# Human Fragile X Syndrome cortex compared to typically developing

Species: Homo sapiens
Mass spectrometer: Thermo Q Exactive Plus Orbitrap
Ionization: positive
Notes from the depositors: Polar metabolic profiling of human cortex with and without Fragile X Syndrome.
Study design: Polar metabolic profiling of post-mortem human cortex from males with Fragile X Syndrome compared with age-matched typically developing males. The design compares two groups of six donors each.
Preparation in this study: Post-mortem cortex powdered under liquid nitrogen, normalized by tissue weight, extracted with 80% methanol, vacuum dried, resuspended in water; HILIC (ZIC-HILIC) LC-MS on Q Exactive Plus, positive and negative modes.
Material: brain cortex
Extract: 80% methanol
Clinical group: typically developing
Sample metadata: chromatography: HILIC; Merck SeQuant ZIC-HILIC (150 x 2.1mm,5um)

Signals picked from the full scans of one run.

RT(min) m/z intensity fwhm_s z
1.51 290.074 1.7e5 7 -
1.51 702.542 1.7e5 22 1
1.51 692.919 1.6e5 7 2
1.51 706.934 1.1e5 7 2
1.51 171.146 8.9e4 10 -
1.51 612.608 8.6e4 16 -
1.51 699.245 8.0e4 9 -
1.51 745.250 7.5e4 12 -
1.51 764.939 7.4e4 6 -
1.53 728.558 2.7e5 19 1
1.53 786.600 2.1e5 22 1
1.53 732.554 1.8e5 16 -
1.53 81.289 1.8e5 9 -
1.53 535.303 7.5e4 17 -
1.53 746.568 7.3e4 10 -
1.53 819.287 4.3e4 10 -
1.56 511.303 4.8e5 25 1
1.56 363.289 2.6e5 30 -
1.56 515.278 1.4e5 22 -
1.56 746.603 8.5e4 14 -
1.56 81.401 8.1e4 16 -
1.56 954.512 7.1e4 7 -
1.56 78.175 6.3e4 12 -
1.58 184.073 5.6e5 35 -
1.58 734.569 4.6e5 22 1
1.58 729.591 3.2e5 16 1
1.58 138.055 2.9e5 27 -
1.58 788.616 2.9e5 30 1
1.58 838.466 7.9e4 7 -
1.58 632.401 6.9e4 20 -
1.58 316.102 6.6e4 9 -
1.58 84.509 6.3e4 12 -
1.60 360.256 7.6e5 23 1
1.60 813.683 5.3e5 33 1
1.60 344.262 3.1e5 23 -
1.60 533.288 2.3e5 22 -
1.60 756.634 2.3e5 19 1
1.60 475.282 1.7e5 27 -
1.60 385.306 1.4e5 16 -
1.60 293.106 1.2e5 19 -
1.60 717.590 8.4e4 16 -
1.60 168.065 6.6e4 10 -
1.63 525.375 4.2e5 29 -
1.63 73.026 2.8e5 9 -
1.63 454.155 2.4e5 10 -
1.63 311.258 2.0e5 23 -
1.63 467.277 1.3e5 19 -
1.63 256.081 1.0e5 20 -
1.63 552.329 9.7e4 12 -
1.63 918.687 7.6e4 7 -
1.63 449.266 7.4e4 16 -
1.63 73.137 6.3e4 6 -
1.63 550.387 5.2e4 9 -
1.65 594.582 2.6e5 16 1
1.65 585.331 2.1e5 27 -
1.65 466.330 1.8e5 26 -
1.65 738.624 1.4e5 17 1
1.65 314.277 1.4e5 24 -
1.65 479.359 5.7e4 9 -
1.68 341.305 7.9e5 32 1
1.68 344.279 3.6e5 30 -
1.68 337.273 1.4e5 29 -
1.68 126.055 1.1e5 19 -
1.68 385.273 1.1e5 24 -
1.68 760.639 1.0e5 20 -
1.68 197.044 9.7e4 19 -
1.68 358.241 9.3e4 12 -
1.68 151.039 7.6e4 13 -
1.68 364.293 7.3e4 17 -
1.68 546.355 5.4e4 9 -
1.70 919.492 5.7e5 17 2
1.70 464.313 4.6e5 26 1
1.70 570.283 4.2e5 26 1
1.70 603.293 2.6e5 24 -
1.70 502.293 1.3e5 24 -
1.70 260.168 1.2e5 10 -
1.70 299.162 1.1e5 9 -
1.70 925.004 1.1e5 7 -
1.70 450.269 6.5e4 7 -
1.72 313.273 6.7e5 29 -
1.72 480.308 4.5e5 24 1
1.72 602.338 4.2e5 29 1
1.72 582.312 2.8e5 24 -
1.72 297.242 1.8e5 14 -
1.72 267.195 1.7e5 19 -
1.72 510.356 1.4e5 22 -
1.72 508.340 1.3e5 27 -
1.72 272.222 1.3e5 17 -
1.72 508.376 1.1e5 26 -
1.72 335.185 1.1e5 20 -
1.72 288.199 1.1e5 13 -
1.72 546.322 9.9e4 22 -
1.72 568.340 9.9e4 24 -
1.72 947.522 9.5e4 9 2
1.72 281.247 9.1e4 13 -
1.72 852.983 7.8e4 13 -
1.72 98.060 5.8e4 12 -
1.75 338.142 7.6e5 13 1
1.75 345.274 6.9e5 14 1
1.75 290.142 4.5e5 10 -
1.75 621.303 3.1e5 24 1
1.75 454.292 2.6e5 23 1
1.75 759.636 1.9e5 32 -
1.75 236.113 1.7e5 10 -
1.75 320.131 1.4e5 13 -
1.75 396.223 1.2e5 14 -
1.75 253.216 1.0e5 14 -
1.75 271.227 9.5e4 9 -
1.77 573.303 4.5e5 23 1
1.77 544.340 3.9e5 29 1
1.77 482.324 3.8e5 29 1
1.77 232.137 3.4e5 9 -
1.77 159.065 2.1e5 11 -
1.77 269.211 2.0e5 16 -
1.77 288.180 1.9e5 16 -
1.77 233.190 1.9e5 24 -
1.77 279.232 1.9e5 16 -
1.77 292.202 1.6e5 17 -
1.77 266.139 1.2e5 20 -
1.77 454.265 1.1e5 9 -
1.77 235.169 1.1e5 19 -
1.77 265.180 1.0e5 16 -
1.77 249.185 9.2e4 13 -
1.77 376.251 9.1e4 7 -
1.80 274.165 5.1e5 12 -
1.80 149.133 2.6e5 20 -
1.80 258.116 2.5e5 14 -
1.80 495.327 2.1e5 20 -
1.80 205.159 1.9e5 19 -
1.80 313.237 1.8e5 14 -
1.80 315.180 1.5e5 14 -
1.80 351.180 1.5e5 23 -
1.80 355.211 1.4e5 16 -
1.80 400.342 1.3e5 20 -
1.80 251.200 1.2e5 14 -
1.80 341.195 1.0e5 13 -
1.80 376.233 1.0e5 19 -
1.80 604.296 9.0e4 17 -
1.82 581.308 8.0e5 26 -
1.82 195.102 7.5e5 16 -
1.82 127.076 5.8e5 17 -
1.82 331.205 5.1e5 12 1
1.82 320.207 5.0e5 16 -
1.82 149.096 4.5e5 23 -
1.82 218.121 4.4e5 10 -
1.82 599.319 3.8e5 27 1
1.82 438.297 3.0e5 27 1
1.82 482.360 3.0e5 23 -
1.82 520.340 2.9e5 27 -
1.82 209.154 2.9e5 19 -
1.82 235.133 2.6e5 19 -
1.82 147.080 2.6e5 24 -
1.82 203.143 2.0e5 17 -
1.82 565.314 1.7e5 32 -
1.82 193.159 1.6e5 12 -
1.82 237.185 1.6e5 13 -
1.82 920.998 1.5e5 16 -
1.82 302.196 1.5e5 11 -
1.82 311.185 1.5e5 17 -
1.82 189.112 1.4e5 19 -
1.82 247.133 1.4e5 9 -
1.82 311.221 1.2e5 13 -
1.82 623.317 1.2e5 24 -
1.82 295.190 1.2e5 13 -
1.82 348.238 1.1e5 13 -
1.82 175.148 1.1e5 12 -
1.82 246.116 1.1e5 7 -
1.82 283.190 1.1e5 12 -
1.82 329.196 1.0e5 7 -
1.84 272.131 6.8e5 10 1
1.84 125.096 5.8e5 17 -
1.84 99.081 5.8e5 19 -
1.84 167.070 4.9e5 17 -
1.84 193.122 4.7e5 22 -
1.84 85.065 4.1e5 16 -
1.84 151.148 3.9e5 12 -
1.84 237.148 3.7e5 14 -
1.84 133.101 3.5e5 22 -
1.84 398.238 3.5e5 14 -
1.84 172.116 3.5e5 14 -
1.84 225.148 3.4e5 16 -
1.84 267.159 3.2e5 23 -
1.84 201.127 3.2e5 16 -
1.84 185.117 3.0e5 20 -
1.84 295.227 2.9e5 23 -
1.84 334.186 2.8e5 16 -
1.84 207.138 2.8e5 19 -
1.84 318.191 2.7e5 16 -
1.84 219.138 2.6e5 16 -
1.84 269.175 2.4e5 19 -
1.84 183.138 2.4e5 16 -
1.84 239.164 2.3e5 16 -
1.84 260.131 2.2e5 14 -
1.84 207.123 2.2e5 17 -
1.84 167.143 2.1e5 13 -
1.84 380.228 2.1e5 19 -
1.84 253.180 1.9e5 19 -
1.84 217.107 1.9e5 14 -
1.84 223.169 1.8e5 16 -
1.84 285.170 1.8e5 20 -
1.84 354.212 1.8e5 14 -
1.84 316.102 1.8e5 13 -
1.84 269.138 1.7e5 20 -
1.84 265.143 1.7e5 20 -
1.84 366.248 1.5e5 16 -
1.84 79.055 1.4e5 20 -
1.84 370.295 1.4e5 30 -
1.84 276.180 1.4e5 14 -
1.84 392.228 1.3e5 17 -
1.84 366.212 1.3e5 12 -
1.84 262.147 1.3e5 14 -
1.84 203.107 1.3e5 12 -
1.84 480.345 1.3e5 24 -
1.84 335.221 1.3e5 22 -
1.84 244.227 1.2e5 17 -
1.84 258.206 1.1e5 7 -
1.84 189.127 1.1e5 19 -
1.84 273.169 1.1e5 10 -
1.84 414.233 1.0e5 9 -
1.84 393.240 1.0e5 20 -
1.87 119.086 7.7e5 43 -
1.87 494.324 7.4e5 22 -
1.87 153.091 7.0e5 20 -
1.87 279.093 6.9e5 14 -
1.87 468.308 6.4e5 19 1
1.87 576.571 6.2e5 24 -
1.87 264.268 5.5e5 7 -
1.87 111.092 5.4e5 14 -
1.87 172.112 5.0e5 19 -
1.87 167.107 5.0e5 23 -
1.87 183.186 4.4e5 14 -
1.87 243.186 4.2e5 19 -
1.87 139.123 3.4e5 10 -
1.87 157.086 2.9e5 16 -
1.87 476.306 2.7e5 12 -
1.87 200.201 2.5e5 24 -
1.87 149.060 2.5e5 14 -
1.87 179.143 2.4e5 14 -
1.87 322.186 2.4e5 14 -
1.87 213.112 2.3e5 20 -
1.87 197.154 2.3e5 16 -
1.87 221.154 2.3e5 16 -
1.87 281.196 2.2e5 10 -
1.87 284.295 2.2e5 19 -
1.87 161.096 1.9e5 25 -
1.87 368.228 1.8e5 22 -
1.87 121.065 1.8e5 19 -
1.87 217.122 1.7e5 20 -
1.87 277.216 1.6e5 23 -
1.87 317.189 1.5e5 6 -
1.87 250.051 1.4e5 16 -
1.87 172.170 1.4e5 14 -
1.87 334.222 1.2e5 19 -
1.87 297.170 1.2e5 14 -
1.87 240.196 1.1e5 6 -
1.87 241.180 1.1e5 22 -
1.87 496.373 8.8e4 19 -
1.87 412.254 8.4e4 7 -
1.89 292.175 6.2e5 12 -
1.89 177.127 6.1e5 14 -
1.89 171.102 5.8e5 19 -
1.89 151.112 4.6e5 17 -
1.89 262.165 4.5e5 13 -
1.89 205.122 4.2e5 14 -
1.89 348.274 3.7e5 10 -
1.89 81.070 3.6e5 19 -
1.89 260.149 3.2e5 13 -
1.89 175.112 3.2e5 17 -
1.89 288.253 3.1e5 17 -
1.89 129.091 2.9e5 14 -
1.89 382.243 2.8e5 17 -
1.89 169.122 2.8e5 14 -
1.89 340.196 2.5e5 13 -
1.89 147.117 2.4e5 20 -
1.89 239.128 2.2e5 22 -
1.89 350.217 2.2e5 13 -
1.89 83.086 2.0e5 19 -
1.89 161.132 1.9e5 17 -
1.89 225.112 1.7e5 19 -
1.89 243.159 1.5e5 10 -
1.89 287.149 1.5e5 17 -
1.89 177.091 1.2e5 20 -
1.89 255.122 1.2e5 16 -
1.89 496.376 1.0e5 17 -
1.92 278.160 8.0e5 12 -
1.92 125.060 7.8e5 13 -
1.92 181.122 7.7e5 13 -
1.92 139.112 7.5e5 16 1
1.92 118.065 7.4e5 19 -
1.92 324.201 7.3e5 12 -
1.92 246.170 6.7e5 9 -
1.92 211.133 6.7e5 19 -
1.92 352.233 6.0e5 12 -
1.92 215.128 5.5e5 12 -
1.92 294.191 4.7e5 10 -
1.92 107.086 4.7e5 20 -
1.92 271.154 4.4e5 20 -
1.92 197.117 4.2e5 16 -
1.92 223.133 4.2e5 16 -
1.92 289.165 3.9e5 10 -
1.92 93.070 3.7e5 19 -
1.92 306.191 3.7e5 13 -
1.92 243.123 3.6e5 12 -
1.92 105.070 3.2e5 17 -
1.92 111.044 3.1e5 17 -
1.92 338.217 3.0e5 12 -
1.92 143.070 2.9e5 12 -
1.92 135.117 2.6e5 23 -
1.92 95.050 2.6e5 17 -
1.92 253.143 2.5e5 19 -
1.92 394.243 2.3e5 17 -
1.92 181.086 2.3e5 20 -
1.92 231.123 2.3e5 9 -
1.92 352.196 2.3e5 14 -
1.92 165.127 2.2e5 22 -
1.92 283.154 2.2e5 20 -
1.92 221.117 2.2e5 20 -
1.92 257.138 2.1e5 19 -
1.92 348.202 1.9e5 19 -
1.92 308.206 1.9e5 13 -
1.92 137.133 1.8e5 14 -
1.92 328.233 1.7e5 10 -
1.92 73.065 1.6e5 12 -
1.92 364.233 1.6e5 17 -
1.92 301.164 1.6e5 17 -
1.92 410.238 1.6e5 20 -
1.92 173.117 1.6e5 10 -
1.92 266.159 1.5e5 10 -
1.92 143.107 1.5e5 16 -
1.92 85.029 1.5e5 14 -
1.92 207.102 1.4e5 16 -
1.92 136.084 1.4e5 14 -
1.92 199.133 1.3e5 16 -
1.92 345.131 1.3e5 7 -
1.92 211.097 1.2e5 16 -
1.92 470.359 1.2e5 24 -
1.92 163.075 1.0e5 29 -
1.92 299.149 9.9e4 17 -
1.94 303.173 6.4e5 9 -
1.94 432.280 6.0e5 10 -
1.94 267.180 5.5e5 9 -
1.94 274.274 5.2e5 20 -
1.94 209.117 4.2e5 17 -
1.94 168.069 3.3e5 10 -
1.94 213.148 3.1e5 16 -
1.94 241.143 2.9e5 20 -
1.94 90.092 2.9e5 6 -
1.94 113.096 2.8e5 16 -
1.94 83.050 2.6e5 20 -
1.94 201.112 2.6e5 16 -
1.94 304.176 2.4e5 12 -
1.94 151.075 2.3e5 19 -
1.94 163.148 2.0e5 14 -
1.94 187.097 1.9e5 19 -
1.94 159.117 1.8e5 20 -
1.94 237.170 1.8e5 9 -
1.94 94.066 1.7e5 33 -
1.94 181.159 1.7e5 12 -
1.94 240.232 1.6e5 10 -
1.94 257.222 1.5e5 10 -
1.94 311.206 1.5e5 9 -
1.94 316.265 1.4e5 12 -
1.94 145.101 1.4e5 13 -
1.94 227.164 1.3e5 16 -
1.94 336.238 1.3e5 10 -
1.94 199.170 1.1e5 7 -
1.94 71.050 9.8e4 7 -
1.94 173.133 8.5e4 13 -
1.94 378.248 8.4e4 14 -
1.96 198.185 5.6e5 9 -
1.96 180.175 4.4e5 9 -
1.96 343.295 3.5e5 14 -
1.96 304.248 3.4e5 13 -
1.96 208.170 3.0e5 7 -
1.96 578.366 2.9e5 9 -
1.96 301.285 1.8e5 7 -
1.96 314.217 1.6e5 7 -
1.96 371.227 1.3e5 7 -
1.99 190.090 7.4e5 7 -
1.99 229.143 6.3e5 14 -
1.99 223.154 6.3e5 9 -
1.99 279.170 6.1e5 10 1
1.99 114.128 3.2e5 17 -
1.99 578.338 3.1e5 9 -
1.99 193.143 2.7e5 7 -
1.99 306.264 2.6e5 10 -
1.99 360.184 2.1e5 6 -
1.99 363.216 1.3e5 12 -
2.01 534.312 8.0e5 9 1
2.01 327.201 5.4e5 7 -
2.01 253.164 4.5e5 9 -
2.01 122.097 2.0e5 10 -
2.01 651.353 1.6e5 7 -
2.01 577.575 1.6e5 6 -
2.01 184.170 1.6e5 6 -
2.01 234.116 1.2e5 7 -
2.01 233.154 1.2e5 19 -
2.01 124.112 1.1e5 6 -
2.04 620.364 7.2e5 7 1
2.04 265.155 7.1e5 7 -
